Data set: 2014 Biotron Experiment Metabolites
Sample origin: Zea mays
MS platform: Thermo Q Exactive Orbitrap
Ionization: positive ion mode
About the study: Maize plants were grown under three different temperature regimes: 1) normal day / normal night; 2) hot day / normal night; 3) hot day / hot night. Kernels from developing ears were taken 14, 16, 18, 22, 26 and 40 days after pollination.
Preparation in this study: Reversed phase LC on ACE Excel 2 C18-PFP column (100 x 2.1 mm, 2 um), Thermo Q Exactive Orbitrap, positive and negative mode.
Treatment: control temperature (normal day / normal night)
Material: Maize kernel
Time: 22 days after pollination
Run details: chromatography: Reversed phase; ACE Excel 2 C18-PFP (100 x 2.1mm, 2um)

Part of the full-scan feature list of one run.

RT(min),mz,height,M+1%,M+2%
15.65,90.507,9.3e4,-,-
15.69,101.061,1.0e5,-,-
15.70,784.587,1.0e6,-,-
15.70,102.034,6.2e5,-,-
15.70,83.053,1.8e5,-,-
15.70,90.507,8.6e4,-,-
15.71,83.069,1.9e5,-,-
15.72,407.183,9.3e4,30,-
15.73,89.507,3.8e5,-,-
15.75,881.517,8.6e4,-,-
15.76,83.081,1.9e5,-,-
15.77,132.035,8.8e4,-,-
15.78,543.444,1.6e5,-,-
15.78,89.507,3.7e5,-,-
15.78,110.519,1.1e5,-,-
15.82,83.053,2.2e5,-,-
15.82,599.503,1.7e5,-,-
15.82,859.534,1.1e5,-,-
15.82,101.061,1.0e5,-,-
15.82,132.035,8.1e4,-,-
15.85,83.041,2.1e5,-,-
15.85,554.176,1.4e5,51,39
15.86,110.522,4.3e5,-,-
15.86,89.507,3.7e5,-,-
15.87,83.081,1.7e5,-,-
15.88,714.553,3.2e5,50,-
15.88,83.041,1.9e5,-,-
15.89,84.058,3.1e5,-,-
15.90,90.507,8.9e4,-,-
15.91,736.536,1.4e5,-,-
15.92,132.035,7.9e4,-,-
15.93,83.053,1.9e5,-,-
15.93,219.175,1.4e5,-,-
15.93,83.077,8.7e4,-,-
15.93,84.045,1.4e5,-,-
15.93,98.985,1.1e5,-,-
15.94,89.507,3.9e5,-,-
15.94,235.206,2.3e5,19,-
15.96,83.069,1.8e5,-,-
15.97,83.041,1.8e5,-,-
15.98,83.081,2.0e5,-,-
15.98,84.045,1.5e5,-,-
15.99,83.041,1.9e5,-,-
15.99,422.291,1.4e5,-,-
15.99,127.112,1.2e5,-,-
15.99,405.264,1.0e5,20,-
15.99,331.284,8.5e4,-,-
15.99,83.045,8.0e4,-,-
16.00,427.246,1.8e5,28,-
16.00,86.097,8.8e4,-,-
16.00,83.077,7.9e4,-,-
16.01,90.507,8.4e4,-,-
16.01,89.507,3.4e5,-,-
16.01,442.408,1.3e5,-,-
16.05,83.053,1.8e5,-,-
16.06,101.060,8.3e4,-,-
16.06,83.045,7.8e4,-,-
16.07,958.638,2.0e5,-,-
16.07,656.525,1.2e5,43,-
16.07,83.077,8.1e4,-,-
16.07,335.258,4.3e5,-,-
16.07,83.041,2.1e5,-,-
16.07,598.492,8.7e4,-,-
16.07,718.575,8.3e4,-,-
16.08,337.273,4.4e5,22,2
16.08,963.591,3.1e5,30,-
16.08,956.631,1.0e6,54,-
16.08,89.507,3.3e5,-,-
16.08,777.553,1.1e5,-,-
16.09,83.082,2.0e5,-,-
16.10,962.592,9.1e5,-,-
16.10,102.034,5.1e5,-,-
16.10,497.266,1.5e5,57,-
16.10,336.261,1.1e5,-,-
16.10,597.489,1.8e5,-,-
16.10,84.045,1.4e5,-,-
16.12,89.507,3.2e5,-,-
16.13,357.300,2.0e5,30,-
16.13,339.289,8.3e4,-,-
16.15,83.041,2.1e5,-,-
16.16,83.081,2.1e5,-,-
16.17,86.097,7.9e4,-,-
16.19,436.237,8.3e4,-,-
16.20,89.507,3.5e5,-,-
16.23,98.985,1.2e5,-,-
16.23,83.077,8.0e4,-,-
16.24,89.507,3.1e5,-,-
16.24,574.491,7.9e4,-,-
16.24,132.035,8.2e4,-,-
16.24,86.097,7.7e4,-,-
16.25,406.748,8.6e4,-,-
16.25,83.053,1.9e5,-,-
16.25,573.489,1.7e5,-,-
16.26,89.507,3.2e5,-,-
16.27,84.058,3.2e5,-,-
16.27,110.522,3.9e5,-,-
16.27,315.253,3.7e5,23,-
16.29,256.263,9.5e5,17,-
16.29,101.061,8.7e4,-,-
16.29,83.053,1.8e5,-,-
